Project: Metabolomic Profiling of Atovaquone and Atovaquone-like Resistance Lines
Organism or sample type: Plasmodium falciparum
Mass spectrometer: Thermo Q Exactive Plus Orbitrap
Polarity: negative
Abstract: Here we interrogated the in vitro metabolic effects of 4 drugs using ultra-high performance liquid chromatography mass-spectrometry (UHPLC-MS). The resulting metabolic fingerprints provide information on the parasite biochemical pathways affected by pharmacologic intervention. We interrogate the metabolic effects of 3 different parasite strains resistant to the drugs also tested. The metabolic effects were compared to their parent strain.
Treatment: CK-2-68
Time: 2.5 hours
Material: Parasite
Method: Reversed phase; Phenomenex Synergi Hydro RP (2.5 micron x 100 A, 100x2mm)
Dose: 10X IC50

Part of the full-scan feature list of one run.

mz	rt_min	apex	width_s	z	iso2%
634.131	12.85	2.8e5	12	-	-
324.042	12.85	1.1e5	10	2	-
635.121	12.85	9.7e4	12	-	-
166.996	12.86	3.3e5	9	1	16
649.092	12.86	1.7e5	12	-	-
316.060	12.86	1.6e5	11	2	-
917.221	12.87	7.2e5	5	2	-
844.360	12.87	2.2e5	11	1	-
630.118	12.88	1.1e5	9	2	-
928.212	12.88	1.0e5	8	2	-
417.199	12.89	2.7e5	7	1	-
275.034	12.91	1.2e5	7	-	-
376.136	12.92	4.6e5	7	1	-
158.082	12.93	3.0e5	23	1	-
128.035	12.93	1.0e5	69	-	-
141.056	12.94	1.6e5	2	-	-
281.112	12.94	1.5e5	7	1	-
332.110	12.95	1.1e5	7	-	-
175.061	12.96	1.5e5	29	-	-
316.115	12.98	4.4e5	6	1	-
200.057	12.98	3.5e5	5	1	-
246.062	12.98	2.3e5	7	1	-
189.041	12.98	1.9e5	16	-	-
349.027	12.98	1.6e5	8	-	-
259.094	12.99	1.2e5	7	-	-
263.007	12.99	1.1e5	66	-	-
358.055	13.02	1.6e5	7	-	-
391.136	13.02	9.2e4	6	-	-
175.025	13.03	3.3e5	6	1	-
154.087	13.04	5.0e5	17	1	-
286.239	13.04	2.8e5	8	1	-
316.152	13.04	2.2e5	5	1	-
360.049	13.04	1.8e5	7	-	-
230.067	13.04	1.2e5	5	-	-
489.130	13.04	9.2e4	8	-	-
189.077	13.05	3.5e5	10	1	-
244.155	13.05	3.3e5	19	1	-
185.043	13.05	3.2e5	27	1	-
296.184	13.05	3.2e5	23	1	-
408.109	13.05	2.6e5	5	1	-
130.051	13.05	2.4e5	10	-	-
376.044	13.05	1.9e5	5	-	-
232.119	13.05	1.9e5	27	-	-
310.200	13.05	1.6e5	11	-	-
387.323	13.05	1.5e5	12	1	-
160.936	13.05	1.4e5	43	-	-
290.214	13.05	1.3e5	11	-	-
203.093	13.05	1.3e5	24	-	-
240.124	13.05	1.1e5	31	-	-
219.087	13.05	1.0e5	7	-	-
127.040	13.05	9.4e4	24	-	-
275.089	13.06	3.8e5	7	1	-
373.173	13.06	1.8e5	7	1	-
171.066	13.10	4.7e5	13	1	-
364.083	13.10	3.5e5	7	-	-
468.247	13.11	1.5e5	8	1	-
170.052	13.14	1.9e5	26	-	-
280.132	13.14	1.3e5	18	-	-
473.135	13.15	2.4e5	6	1	-
218.006	13.15	2.0e5	58	-	-
266.213	13.15	1.5e5	13	1	-
401.339	13.15	9.3e4	15	1	-
265.083	13.16	6.4e5	6	1	-
299.006	13.16	3.5e5	26	1	-
202.988	13.16	2.1e5	31	-	-
327.038	13.16	2.0e5	23	-	-
250.122	13.16	1.1e5	23	-	-
305.023	13.16	1.1e5	19	-	-
165.056	13.16	1.1e5	7	-	-
163.025	13.16	9.1e4	9	-	-
274.166	13.17	5.5e5	42	-	-
223.020	13.17	5.4e5	26	1	-
127.001	13.17	4.6e5	27	-	-
242.213	13.17	3.7e5	14	1	-
251.051	13.17	3.5e5	24	-	-
219.124	13.17	3.4e5	58	-	-
129.092	13.17	2.7e5	9	-	-
194.095	13.17	1.9e5	26	-	-
204.124	13.17	1.8e5	58	-	-
155.033	13.17	1.7e5	26	-	-
279.083	13.17	9.2e4	20	-	-
128.018	13.18	5.0e5	7	1	-
197.080	13.18	3.6e5	23	1	-
168.067	13.18	2.2e5	28	1	-
273.066	13.18	1.7e5	26	1	-
141.056	13.19	4.6e5	10	1	-
302.197	13.21	9.7e4	24	-	-
181.098	13.22	1.1e5	17	-	-
157.051	13.23	2.2e5	9	-	-
427.130	13.24	1.0e5	7	1	-
231.180	13.25	1.4e5	20	-	-
149.009	13.26	1.2e5	9	-	-
417.163	13.29	3.4e5	8	1	-
259.057	13.29	1.1e5	5	-	-
216.051	13.29	9.4e4	7	-	-
270.171	13.30	1.1e5	11	-	-
277.050	13.30	9.5e4	10	-	-
197.007	13.31	6.2e5	5	1	39
296.999	13.31	4.8e5	8	1	-
186.077	13.31	2.2e5	7	-	-
252.997	13.31	1.7e5	4	-	-
272.993	13.31	1.5e5	6	-	-
643.117	13.31	9.9e4	6	-	-
273.073	13.32	1.4e5	7	-	-
443.125	13.34	6.9e5	6	1	3
386.016	13.34	2.3e5	7	-	-
247.074	13.35	1.4e5	5	-	-
139.040	13.36	4.5e5	7	1	5
201.041	13.36	2.6e5	7	1	-
429.021	13.37	2.6e5	7	-	-
228.051	13.37	2.0e5	8	-	-
213.075	13.38	1.5e5	12	-	-
215.056	13.38	1.1e5	12	-	-
587.030	13.40	7.1e5	7	1	4
435.119	13.40	2.1e5	6	1	-
142.051	13.40	1.3e5	9	-	-
138.971	13.41	6.3e5	6	-	-
248.077	13.41	3.1e5	6	1	-
274.057	13.41	1.8e5	6	-	-
273.002	13.41	1.4e5	6	-	-
385.187	13.42	9.2e4	6	-	-
461.011	13.43	9.5e4	7	-	-
284.911	13.45	3.8e5	6	1	-
129.056	13.45	3.3e5	11	-	-
333.111	13.45	2.6e5	7	1	32
751.042	13.45	2.2e5	5	1	-
628.057	13.45	2.2e5	7	1	-
232.984	13.45	1.9e5	4	-	-
432.055	13.45	1.4e5	5	-	-
905.045	13.45	1.4e5	5	1	-
343.140	13.45	1.2e5	6	-	-
370.055	13.45	1.1e5	7	-	-
568.056	13.45	9.3e4	6	-	-
206.968	13.46	5.6e5	7	-	-
360.971	13.46	5.6e5	8	1	-
212.978	13.46	4.4e5	7	-	-
524.982	13.46	4.2e5	5	1	-
232.155	13.46	4.0e5	35	1	-
248.023	13.46	3.3e5	6	1	-
210.982	13.46	3.2e5	7	-	-
297.918	13.46	2.9e5	8	-	-
282.953	13.46	2.3e5	5	-	-
161.009	13.46	1.7e5	7	-	-
678.986	13.46	1.7e5	5	-	-
168.981	13.46	1.1e5	7	-	-
182.997	13.46	1.1e5	8	-	-
792.068	13.46	1.0e5	4	-	-
211.981	13.46	9.7e4	7	-	-
209.986	13.46	9.3e4	6	-	-
388.029	13.47	9.1e4	4	-	-
308.978	13.48	5.1e5	9	1	-
437.168	13.49	6.5e5	7	1	-
202.036	13.49	5.5e5	7	1	-
159.066	13.50	5.9e5	34	1	-
186.114	13.50	2.3e5	87	-	-
177.040	13.51	1.7e5	8	-	-
928.062	13.52	1.2e5	5	1	-
380.016	13.53	2.0e5	7	-	-
198.077	13.53	1.5e5	8	-	-
112.040	13.53	1.3e5	8	-	-
241.012	13.53	1.2e5	7	-	-
619.997	13.53	1.1e5	6	-	-
764.051	13.54	3.8e5	8	1	-
214.036	13.54	1.9e5	6	-	-
620.020	13.54	1.6e5	6	1	-
125.061	13.54	1.4e5	9	-	-
423.152	13.54	1.1e5	6	-	-
367.019	13.54	1.0e5	6	-	-
753.060	13.54	1.0e5	5	2	-
302.045	13.54	9.9e4	9	-	-
169.050	13.55	1.2e5	7	-	-
259.057	13.56	2.1e5	6	-	-
224.130	13.56	1.0e5	10	-	-
454.231	13.57	3.1e5	7	1	-
156.895	13.57	2.0e5	12	-	-
176.909	13.57	1.7e5	13	-	-
175.025	13.57	1.6e5	7	-	-
198.905	13.57	9.7e4	13	-	-
158.890	13.58	1.4e5	14	-	-
161.894	13.58	1.3e5	10	-	-
201.905	13.58	1.2e5	12	-	-
188.093	13.58	1.1e5	13	-	-
163.890	13.58	9.8e4	13	-	-
289.068	13.59	4.5e5	6	1	-
250.973	13.59	3.4e5	7	-	-
162.893	13.59	3.4e5	11	-	-
160.893	13.59	2.4e5	12	-	-
164.889	13.59	2.1e5	16	-	-
204.904	13.59	1.8e5	12	-	-
161.890	13.59	1.5e5	14	-	-
162.888	13.59	1.5e5	13	-	-
158.893	13.59	1.3e5	10	-	-
174.908	13.59	1.3e5	11	-	-
173.909	13.59	1.3e5	13	-	-
588.075	13.60	5.3e5	6	1	-
136.077	13.60	3.4e5	15	1	-
198.992	13.60	2.6e5	10	-	-
159.894	13.60	2.2e5	12	-	-
169.087	13.60	2.0e5	8	-	-
197.043	13.60	1.5e5	7	-	-
164.895	13.60	1.3e5	12	-	-
202.903	13.60	1.2e5	11	-	-
170.911	13.60	1.1e5	13	-	-
129.092	13.61	5.9e5	8	1	-
390.116	13.61	9.2e4	7	-	-
415.318	13.62	9.3e4	10	1	-
320.052	13.63	5.9e5	5	1	-
463.999	13.63	1.0e5	4	-	-
440.133	13.64	6.1e5	6	1	-
597.147	13.64	1.1e5	4	-	-
418.006	13.64	1.1e5	5	-	-
205.072	13.64	9.5e4	9	-	-
228.051	13.65	4.9e5	7	1	-
416.060	13.65	2.5e5	4	-	-
630.275	13.65	1.8e5	7	1	-
493.131	13.65	1.4e5	4	-	-
545.139	13.65	1.4e5	4	-	-
418.019	13.65	1.2e5	6	-	-
203.056	13.66	3.5e5	14	1	-
840.036	13.66	1.6e5	5	1	-
274.054	13.66	1.0e5	5	-	-
266.958	13.67	4.4e5	5	-	-
173.009	13.67	4.2e5	6	1	-
282.953	13.67	2.8e5	6	-	-
219.562	13.67	2.4e5	7	2	-
539.985	13.68	3.3e5	5	1	-
500.963	13.68	1.7e5	5	-	-
538.100	13.68	1.3e5	5	1	-
273.004	13.69	1.0e5	10	-	-
314.877	13.70	2.1e5	5	-	-
120.994	13.70	1.9e5	7	-	-
292.895	13.70	1.5e5	5	-	-
195.927	13.70	1.4e5	5	-	-
178.963	13.71	5.6e5	9	-	-
348.185	13.71	4.8e5	7	1	-
202.109	13.71	4.5e5	10	1	-
299.234	13.71	4.5e5	38	1	-
141.056	13.71	4.2e5	11	-	-
436.956	13.71	3.9e5	7	-	-
140.967	13.71	3.9e5	7	-	-
254.949	13.71	2.7e5	8	-	-
414.045	13.71	2.7e5	6	1	-
165.019	13.71	2.3e5	8	-	-
196.932	13.71	1.5e5	5	-	-
196.885	13.71	1.5e5	6	-	-
142.963	13.71	1.4e5	6	-	-
218.905	13.71	1.2e5	7	-	-
332.190	13.71	1.1e5	8	-	-
479.040	13.71	1.0e5	5	-	-
259.839	13.71	9.7e4	5	-	-
336.859	13.71	9.2e4	7	-	-
176.926	13.73	2.0e5	5	-	-
194.967	13.74	1.6e5	6	-	-
256.971	13.74	9.6e4	5	-	-
334.958	13.75	2.1e5	5	-	-
145.014	13.75	1.1e5	8	-	-
153.056	13.75	1.0e5	49	-	-
266.900	13.75	9.8e4	6	-	-
157.087	13.76	5.7e5	20	1	-
337.104	13.76	1.7e5	6	1	-
200.945	13.76	1.4e5	13	-	-
176.936	13.76	1.3e5	21	-	-
401.051	13.76	1.3e5	5	-	-
279.106	13.76	1.0e5	12	-	-
334.131	13.76	9.7e4	8	-	-
558.065	13.77	5.8e5	6	1	-
208.062	13.77	5.4e5	6	1	-
189.077	13.77	3.3e5	14	-	-
276.199	13.77	3.3e5	12	1	12
411.083	13.77	1.9e5	5	-	-
200.986	13.77	1.7e5	7	-	-
273.073	13.77	1.6e5	10	-	-
284.223	13.77	1.3e5	15	-	-
156.067	13.78	3.4e5	7	1	-
373.307	13.78	2.8e5	18	1	-
174.113	13.78	1.9e5	35	-	-
334.072	13.80	1.3e5	7	-	-
185.082	13.81	4.0e5	59	1	-
163.040	13.81	1.6e5	7	-	-
402.046	13.81	1.5e5	6	-	-
296.184	13.82	4.0e5	8	1	-
376.100	13.82	9.2e4	10	-	-
317.099	13.83	4.5e5	7	-	-
199.098	13.83	2.2e5	6	-	-
251.051	13.83	1.5e5	8	-	-
326.061	13.83	1.0e5	5	-	-
327.038	13.83	9.4e4	10	-	-
215.093	13.84	1.6e5	15	-	-
197.080	13.84	1.1e5	9	-	-
237.074	13.85	2.1e5	9	-	-
138.056	13.85	1.4e5	7	-	-
168.981	13.85	1.4e5	8	-	-
223.020	13.86	4.5e5	9	-	-
260.150	13.86	3.5e5	27	1	-
290.197	13.86	1.7e5	17	1	-
211.098	13.86	1.6e5	8	-	-
255.085	13.86	1.1e5	13	-	-
189.094	13.88	2.6e5	32	-	-
298.970	13.89	3.4e5	8	-	-
374.956	13.89	1.8e5	6	-	-
287.089	13.89	1.0e5	6	-	-
138.985	13.90	3.3e5	6	-	-
303.077	13.90	1.2e5	12	-	-
191.090	13.91	4.3e5	9	-	-
554.984	13.91	1.4e5	5	-	-
726.001	13.91	1.1e5	6	-	-
152.039	13.91	9.1e4	8	-	-
704.019	13.92	7.1e5	5	1	6
289.068	13.92	4.4e5	6	1	-
274.057	13.92	2.6e5	6	-	-
304.213	13.92	1.9e5	11	1	-
190.093	13.92	1.1e5	9	-	-
115.076	13.92	1.1e5	17	-	-
193.085	13.92	1.1e5	6	-	-
449.008	13.92	9.1e4	8	1	-
523.990	13.93	6.3e5	8	1	-
508.025	13.93	2.7e5	9	-	-
875.035	13.93	2.0e5	6	1	-
363.120	13.93	1.7e5	6	1	-
291.181	13.94	3.6e5	7	1	-
313.163	13.95	2.1e5	10	-	-
196.976	13.96	4.3e5	6	-	-
200.129	13.96	2.5e5	21	-	-
213.075	13.96	1.5e5	33	-	-
145.105	13.96	1.0e5	8	-	-
401.016	13.97	2.4e5	6	1	-
401.051	13.97	1.2e5	4	-	-
248.023	13.99	2.6e5	7	1	-
161.045	13.99	1.3e5	9	-	-
273.109	14.00	1.6e5	6	-	-
199.061	14.00	1.2e5	7	-	-
285.073	14.01	1.0e5	6	-	-
378.098	14.02	3.7e5	6	1	-
415.355	14.03	5.1e5	11	-	-
664.118	14.03	2.7e5	7	1	-
197.082	14.04	9.6e4	10	-	-
157.051	14.05	2.0e5	10	-	-
391.310	14.05	1.5e5	11	1	32
144.045	14.05	1.2e5	7	-	-
355.261	14.06	6.8e5	10	1	-
416.358	14.06	1.2e5	12	-	-
377.136	14.08	3.8e5	6	1	-
444.070	14.08	1.8e5	7	1	-
316.249	14.08	1.1e5	14	-	-
272.223	14.09	1.8e5	10	1	-
340.213	14.09	9.5e4	10	-	-
205.072	14.10	2.3e5	8	-	-
233.103	14.10	1.6e5	14	-	-
197.080	14.10	1.2e5	24	-	-
327.038	14.10	1.1e5	28	-	-
327.027	14.10	1.0e5	6	-	-
158.082	14.11	6.7e5	11	1	-
182.989	14.11	3.6e5	27	-	-
188.982	14.11	3.3e5	7	-	-
299.006	14.11	2.8e5	29	-	-
272.114	14.12	6.3e5	7	1	-
228.124	14.12	5.2e5	7	1	-
223.020	14.12	5.0e5	29	-	-
127.001	14.12	3.7e5	31	-	-
215.177	14.12	3.5e5	13	1	-
211.098	14.12	2.2e5	11	1	-
251.051	14.12	2.1e5	26	1	-
185.043	14.12	1.9e5	29	-	-
170.052	14.12	1.2e5	30	-	-
305.023	14.12	1.1e5	26	-	-
142.087	14.12	9.2e4	21	-	-
368.242	14.14	2.5e5	8	1	-
410.028	14.15	6.6e5	7	1	-
322.216	14.15	1.2e5	10	1	22
348.257	14.15	1.1e5	9	-	-
392.264	14.15	9.6e4	9	-	-
268.119	14.16	5.5e5	8	1	-
200.093	14.16	1.0e5	11	-	-
212.166	14.17	2.2e5	11	1	-
233.103	14.17	1.4e5	20	-	-
296.184	14.18	2.1e5	27	-	-
329.281	14.18	1.8e5	26	1	-
305.081	14.19	1.6e5	7	-	-
129.056	14.22	6.6e5	7	1	-
198.077	14.22	1.6e5	8	-	-
141.056	14.22	1.2e5	7	-	-
155.033	14.22	1.0e5	28	-	-
259.166	14.23	2.1e5	12	1	-
237.075	14.24	3.2e5	8	1	-
319.097	14.24	1.3e5	5	-	-
261.096	14.24	1.1e5	7	-	-
153.016	14.24	1.1e5	46	-	-
211.059	14.24	9.1e4	7	-	-
226.145	14.25	5.6e5	21	1	-
170.119	14.25	4.6e5	30	1	-
726.242	14.25	1.0e5	6	1	-
363.022	14.27	9.3e4	7	-	-
362.617	14.29	1.3e5	8	-	-
251.112	14.30	1.6e5	11	-	-
217.072	14.31	2.5e5	9	1	-
224.129	14.32	1.5e5	14	-	-
232.155	14.33	4.3e5	24	1	-
306.048	14.33	3.2e5	2	-	-
230.530	14.34	1.3e5	8	-	-
194.046	14.35	1.1e5	6	-	-
